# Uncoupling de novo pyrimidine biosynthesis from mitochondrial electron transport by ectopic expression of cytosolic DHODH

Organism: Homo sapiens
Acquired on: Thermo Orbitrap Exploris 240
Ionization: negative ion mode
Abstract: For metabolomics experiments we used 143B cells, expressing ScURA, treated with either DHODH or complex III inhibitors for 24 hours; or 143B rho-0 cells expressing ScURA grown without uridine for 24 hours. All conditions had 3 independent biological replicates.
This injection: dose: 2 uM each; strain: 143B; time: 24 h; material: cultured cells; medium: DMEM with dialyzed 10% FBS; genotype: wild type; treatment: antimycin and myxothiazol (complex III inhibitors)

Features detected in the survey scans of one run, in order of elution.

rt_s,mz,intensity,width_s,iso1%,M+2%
367,208.935,8.8e5,16,-,-
367,188.093,5.5e5,20,-,-
367,169.098,5.2e5,20,-,-
367,328.168,4.9e5,21,-,-
367,196.065,4.3e5,7,-,-
367,312.908,3.8e5,9,-,-
367,330.919,3.0e5,14,-,-
367,136.877,3.0e5,9,-,-
367,138.875,2.8e5,8,-,-
367,377.085,2.0e5,24,-,-
367,281.249,1.6e5,53,-,-
367,353.942,1.4e5,12,-,-
367,198.954,1.3e5,28,-,-
368,78.919,1.5e6,30,-,-
368,164.840,5.6e5,5,-,-
368,383.122,3.6e5,15,-,-
368,174.947,2.8e5,12,-,-
368,507.071,9.9e4,7,-,-
369,61.000,5.9e5,7,-,-
369,226.864,3.8e5,10,-,-
369,295.984,2.6e5,18,-,-
369,292.005,2.5e5,21,-,-
369,441.081,2.2e5,13,-,-
369,168.832,1.2e5,28,-,-
370,112.986,9.8e5,16,-,-
370,314.905,2.1e5,10,-,-
370,297.981,2.0e5,23,-,-
371,196.065,4.7e5,4,-,-
371,144.866,1.2e5,15,-,-
371,391.154,1.1e5,18,-,-
371,238.025,6.6e5,17,-,-
371,449.112,3.6e5,22,-,-
371,164.039,3.0e5,20,-,-
371,253.999,1.6e5,18,-,-
371,115.076,1.4e5,12,-,-
372,187.109,1.7e5,13,-,-
372,297.244,1.6e5,25,-,-
372,282.081,8.1e4,10,-,-
373,166.837,2.7e5,7,-,-
373,130.087,1.6e5,16,-,-
373,224.166,1.0e5,14,-,-
373,252.941,9.4e4,18,-,-
374,94.925,1.2e6,29,-,-
374,217.047,2.5e5,13,-,-
374,96.922,2.5e5,27,-,-
374,78.959,1.7e5,18,-,-
374,167.834,1.3e5,32,-,-
374,128.997,1.2e5,23,-,-
375,132.946,3.4e5,24,-,-
375,240.022,2.1e5,21,-,-
375,205.083,2.1e5,19,-,-
376,60.990,2.8e5,12,-,-
376,175.072,1.1e5,9,-,-
377,273.120,1.6e5,20,-,-
377,117.056,8.1e4,7,-,-
378,216.043,1.6e6,20,-,-
378,218.040,6.3e5,19,-,-
378,179.056,4.2e5,6,-,-
378,163.840,4.2e5,44,-,-
378,306.077,3.1e5,27,-,-
378,239.029,1.3e5,6,-,-
379,92.928,1.6e6,20,-,-
379,245.043,1.3e6,22,-,-
379,174.957,6.9e5,47,-,-
379,164.840,6.8e5,15,-,-
379,196.065,4.5e5,11,-,-
379,283.030,2.2e5,14,-,-
379,143.108,1.6e5,16,-,-
379,185.155,1.4e5,32,-,-
379,232.094,1.1e5,6,-,-
379,205.075,1.1e5,6,-,-
379,118.993,9.1e4,6,-,-
380,119.050,1.8e5,7,-,-
380,178.054,1.8e5,28,-,-
380,71.014,1.6e5,21,-,-
380,359.124,1.3e5,15,-,-
380,258.982,1.1e5,10,-,-
381,259.130,2.9e5,11,-,-
381,187.098,2.3e5,13,-,-
381,246.110,2.0e5,25,-,-
381,163.040,1.6e5,15,-,-
381,785.003,1.3e5,6,-,-
381,330.166,1.3e5,4,-,-
382,245.114,2.5e5,20,-,-
382,286.054,1.9e5,12,-,-
382,170.997,1.4e5,13,-,-
382,102.056,9.8e4,25,-,-
383,573.115,1.3e6,10,29,17
383,165.837,4.1e5,23,-,-
383,376.118,3.3e5,8,-,-
383,134.943,1.3e5,32,-,-
383,199.098,1.2e5,12,-,-
384,166.835,2.9e5,9,-,-
384,221.082,1.2e5,27,-,-
384,325.185,1.1e5,10,-,-
384,256.240,9.5e4,9,-,-
384,128.035,9.7e5,13,-,-
384,134.895,9.6e5,4,-,-
384,157.026,8.9e5,3,-,-
384,162.842,7.2e5,22,-,-
384,61.000,2.8e5,25,-,-
384,199.000,1.2e5,10,-,-
385,213.186,9.2e4,27,-,-
386,61.000,2.7e5,17,-,-
387,87.009,1.3e6,16,-,-
387,101.061,7.6e5,23,-,-
387,213.150,1.5e5,32,-,-
387,783.671,1.1e5,7,-,-
387,89.043,5.8e4,5,-,-
388,362.102,9.3e4,7,-,-
388,621.999,7.7e4,6,-,-
389,787.001,9.1e4,6,-,-
390,409.985,1.0e5,17,-,-
391,784.150,1.2e5,5,-,-
391,281.161,7.0e4,17,-,-
392,786.334,1.4e5,6,-,-
392,642.329,1.1e5,9,-,-
393,72.943,1.2e6,16,-,-
393,357.981,1.3e5,3,-,-
393,802.671,1.0e5,4,-,-
393,697.995,9.7e4,5,-,-
393,803.336,9.7e4,13,-,-
393,333.220,6.6e4,12,-,-
393,748.334,5.4e4,10,-,-
394,839.338,1.3e5,7,-,-
394,697.330,1.1e5,14,-,-
394,128.892,9.6e4,21,-,-
394,256.232,8.3e4,25,-,-
394,498.990,6.2e4,5,-,-
395,70.946,1.4e6,14,-,-
395,165.837,3.0e5,24,-,-
395,130.889,1.0e5,30,-,-
395,165.041,8.9e4,12,-,-
396,237.134,1.1e5,17,-,-
396,597.494,1.1e5,7,-,-
396,607.660,1.1e5,7,-,-
396,659.997,7.8e4,6,-,-
396,782.007,6.6e4,7,-,-
396,202.803,6.4e4,14,-,-
397,785.003,2.6e5,14,-,-
397,226.864,2.0e5,12,-,-
397,606.328,1.5e5,8,-,-
397,837.008,1.2e5,15,-,-
397,641.664,1.0e5,15,-,-
397,640.332,9.4e4,8,-,-
397,497.658,9.2e4,9,-,-
398,61.988,1.8e6,15,-,-
398,131.035,2.3e5,14,-,-
398,127.040,9.0e4,29,-,-
398,604.998,6.1e4,8,-,-
398,157.037,5.5e4,8,-,-
398,219.045,5.3e5,16,-,-
398,134.895,4.4e5,5,-,-
398,840.669,1.5e5,6,-,-
398,271.228,1.4e5,15,-,-
398,136.892,1.4e5,4,-,-
398,801.339,1.0e5,10,-,-
398,218.103,8.4e4,8,-,-
398,785.668,7.9e4,13,-,-
398,428.319,6.5e4,9,-,-
398,642.995,6.2e4,6,-,-
399,70.946,1.9e6,7,-,-
399,98.974,2.3e5,26,-,-
399,500.321,1.1e5,15,-,-
400,60.991,3.9e5,5,-,-
400,181.072,2.8e5,11,-,-
401,217.048,1.8e6,9,8,-
401,135.030,3.3e5,10,-,-
401,84.991,2.1e5,18,-,-
401,692.670,1.1e5,20,-,-
401,288.877,9.4e4,15,-,-
401,99.045,9.3e4,7,-,-
401,169.087,8.8e4,9,-,-
401,661.328,7.0e4,7,-,-
402,72.943,1.7e6,9,-,-
402,96.968,2.0e5,13,-,-
402,255.224,1.0e5,14,-,-
402,554.656,9.2e4,8,-,-
402,346.890,8.2e4,8,-,-
402,222.044,7.8e4,8,-,-
403,281.078,4.1e5,11,-,-
403,498.990,1.4e5,11,-,-
403,802.005,1.1e5,44,-,-
403,289.070,8.0e4,19,-,-
403,241.181,7.4e4,13,-,-
403,310.104,4.4e4,8,-,-
404,142.051,4.9e4,5,-,-
405,730.001,1.3e5,7,-,-
405,498.324,1.0e5,13,-,-
405,605.663,1.0e5,11,-,-
405,202.083,5.6e4,10,-,-
406,117.019,1.0e6,18,-,-
406,245.114,8.5e4,28,-,-
407,129.056,5.2e5,41,-,-
407,286.880,1.1e5,15,-,-
407,765.337,1.1e5,13,-,-
407,766.669,9.7e4,10,-,-
407,730.667,9.4e4,7,-,-
407,658.666,8.8e4,10,-,-
408,164.840,2.9e5,9,-,-
408,786.001,1.0e5,15,118,-
408,184.961,8.0e4,12,-,-
409,88.004,5.8e5,14,-,-
409,599.491,1.4e5,4,-,-
409,96.964,4.2e4,12,-,-
410,96.968,2.4e5,16,-,-
410,214.047,1.7e5,7,-,-
410,783.671,1.5e5,23,-,-
410,640.332,1.1e5,8,-,-
410,604.996,9.8e4,7,-,-
410,202.072,7.9e4,4,-,-
410,660.663,7.6e4,8,-,-
410,606.993,7.2e4,6,-,-
410,154.087,7.0e4,6,-,-
410,659.997,6.5e4,8,-,-
410,768.001,6.3e4,6,-,-
410,661.994,6.1e4,7,-,-
411,87.009,1.5e6,12,-,-
411,68.996,1.1e6,18,-,-
411,331.480,1.4e5,7,-,-
411,199.134,1.2e5,24,-,-
411,201.113,5.0e4,4,-,-
411,228.205,4.5e4,7,-,-
412,60.990,2.0e5,4,-,-
412,758.500,7.5e4,6,-,-
412,306.192,4.3e4,7,-,-
413,74.940,5.7e5,16,-,-
413,164.039,3.6e5,8,-,-
413,782.340,1.2e5,13,-,-
413,657.335,8.8e4,11,-,-
413,496.993,7.2e4,11,-,-
413,202.803,5.8e4,9,-,-
413,63.809,3.7e4,8,-,-
413,217.030,1.6e6,4,-,-
413,785.002,2.4e5,5,-,-
413,730.668,9.0e4,9,86,-
413,78.959,5.4e4,13,-,-
414,88.004,7.1e5,7,-,-
414,801.339,1.7e5,17,-,-
414,587.993,1.3e5,9,-,-
414,697.330,1.1e5,7,-,-
414,731.999,1.0e5,18,-,-
414,821.003,6.4e4,8,-,-
415,68.996,1.1e6,9,-,-
415,836.675,2.0e5,21,-,-
415,800.008,1.2e5,4,-,-
415,675.668,6.9e4,7,-,-
415,729.336,6.3e4,9,-,-
415,678.330,4.8e4,4,-,-
416,142.973,7.9e5,13,-,-
416,838.006,3.4e5,47,-,-
416,403.555,1.4e5,8,-,-
416,305.045,7.8e4,7,-,-
416,138.020,6.6e4,18,-,-
417,162.982,1.4e6,4,-,-
417,164.840,3.6e5,12,-,-
417,136.892,1.0e5,10,-,-
417,768.000,9.5e4,7,-,-
417,353.986,9.4e4,14,-,-
417,410.984,7.8e4,12,-,-
417,128.010,5.8e4,6,-,-
418,96.972,2.2e5,10,-,-
418,692.670,1.2e5,16,-,-
418,643.661,9.4e4,13,-,-
418,639.666,7.6e4,9,-,-
418,841.999,7.4e4,8,-,-
419,382.486,1.3e5,8,-,-
419,121.030,7.0e4,26,-,-
419,348.086,5.5e4,7,-,-
419,755.505,5.1e4,7,-,-
420,128.035,1.1e6,14,-,-
420,347.102,1.5e5,10,-,-
420,640.998,1.1e5,19,-,-
420,764.673,1.1e5,15,-,-
420,271.228,8.1e4,9,-,-
420,125.024,6.9e4,18,-,-
420,197.022,6.6e4,6,-,-
420,163.062,5.5e4,8,-,-
421,193.979,8.2e5,17,-,-
421,836.009,2.8e5,11,-,-
421,329.483,2.7e5,19,-,-
421,781.009,1.1e5,12,-,-
421,132.868,6.8e4,10,-,-
421,605.663,4.7e4,7,-,-
422,87.009,1.4e6,12,-,-
422,195.976,1.1e6,19,-,-
422,74.940,8.4e5,7,-,-
422,622.997,1.8e5,13,-,-
422,489.491,1.6e5,11,-,-
422,191.067,1.6e5,7,-,-
422,624.994,1.5e5,12,-,-
422,332.478,8.4e4,12,-,-
422,568.995,8.1e4,8,-,-
422,518.987,7.4e4,8,-,-
422,132.030,6.6e4,15,-,-
422,768.664,6.5e4,7,-,-
423,140.976,1.2e6,21,-,-
423,197.973,5.7e5,12,-,-
423,96.968,2.8e5,24,-,-
423,355.984,2.5e5,19,-,-
423,113.989,2.3e5,30,-,-
423,144.992,1.1e5,20,-,-
423,543.492,1.1e5,11,-,-
423,513.995,9.6e4,20,-,-
423,165.041,9.1e4,10,-,-
423,465.984,8.0e4,6,-,-
423,411.982,7.2e4,24,-,-
423,146.967,6.3e4,7,-,-
423,283.191,6.3e4,8,-,-
423,110.917,6.1e4,8,-,-
423,184.984,5.8e4,7,-,-
423,185.155,5.3e4,9,-,-
424,128.035,1.4e6,4,-,-
424,87.973,7.3e5,17,-,-
424,696.664,2.4e5,10,-,-
424,381.487,1.4e5,7,-,-
424,488.492,1.3e5,18,-,-
424,514.994,1.1e5,20,-,-
424,196.065,1.1e5,17,-,-
424,606.328,1.1e5,9,-,-
424,834.677,9.8e4,7,117,-
424,252.973,7.8e4,5,-,-
425,144.970,4.8e5,9,-,-
425,838.672,2.9e5,6,-,-
425,694.001,2.6e5,36,-,-
425,515.992,2.6e5,9,-,-
425,840.003,2.3e5,8,39,-
425,784.004,2.0e5,9,-,-
425,250.976,1.9e5,7,-,-
425,357.981,1.9e5,12,-,-
425,802.670,1.8e5,14,-,-
425,498.324,1.6e5,14,-,-
425,786.001,1.5e5,12,72,-
425,499.656,1.5e5,12,-,-
425,305.977,1.4e5,7,-,-
425,697.330,1.3e5,8,-,-
425,678.996,1.2e5,13,-,-
425,436.487,1.2e5,8,-,-
425,551.328,1.0e5,25,-,-
425,595.497,9.7e4,21,-,-
425,221.082,8.7e4,6,-,-
425,294.982,7.9e4,9,-,-
425,352.988,5.7e4,7,-,-
425,277.051,5.5e4,11,-,-
425,242.077,4.6e4,10,-,-
426,193.979,1.1e6,5,-,-
426,89.970,6.3e5,19,-,-
426,301.983,3.6e5,13,-,-
426,330.481,3.5e5,11,-,-
426,694.667,2.6e5,21,-,-
426,354.985,2.5e5,9,-,-
426,356.982,2.5e5,17,-,-
426,125.946,2.2e5,21,-,-
426,808.118,1.5e5,16,-,-
426,461.990,1.5e5,13,-,-
426,641.663,1.4e5,11,-,-
426,435.489,1.3e5,15,-,-
426,658.666,1.1e5,13,-,-
426,408.987,1.0e5,20,-,-
426,307.186,8.3e4,10,-,-
426,678.330,8.1e4,6,-,-
426,63.993,6.6e4,10,-,-
427,693.336,1.8e5,21,-,-
427,460.992,1.7e5,14,-,-
427,787.000,1.4e5,7,-,-
427,426.988,1.3e5,15,-,-
427,131.046,1.3e5,8,-,-
427,551.993,1.3e5,19,-,-
427,294.210,1.2e5,15,-,-
427,492.486,9.5e4,9,-,-
427,542.494,9.4e4,8,-,-
427,142.051,6.7e4,7,-,-
427,156.946,6.5e4,7,-,-
427,218.078,5.8e4,6,-,-
427,344.075,1.2e6,10,14,32
427,290.088,4.1e5,8,-,-
427,170.046,2.1e5,8,-,-
427,623.995,2.0e5,10,-,-
427,784.337,2.0e5,16,-,-
427,77.025,1.7e5,7,-,-
427,516.991,1.2e5,11,-,-
427,730.002,1.2e5,20,-,-
427,358.979,9.9e4,21,-,-
427,594.499,7.7e4,15,-,-
427,758.501,7.5e4,7,-,-
427,133.014,7.1e4,8,-,-
428,112.999,3.4e5,36,-,-
428,783.006,2.0e5,21,-,-
428,309.097,1.8e5,8,-,-
428,659.997,1.5e5,12,-,-
428,326.065,1.2e5,8,-,-
428,466.970,1.0e5,20,-,-
428,77.025,6.6e4,8,-,-
429,462.989,3.0e5,6,-,-
429,695.332,2.7e5,8,-,-
429,839.005,2.2e5,16,-,-
429,837.340,1.9e5,9,-,-
429,464.986,1.9e5,13,-,-
429,383.484,1.8e5,5,-,-
429,552.659,1.4e5,7,-,-
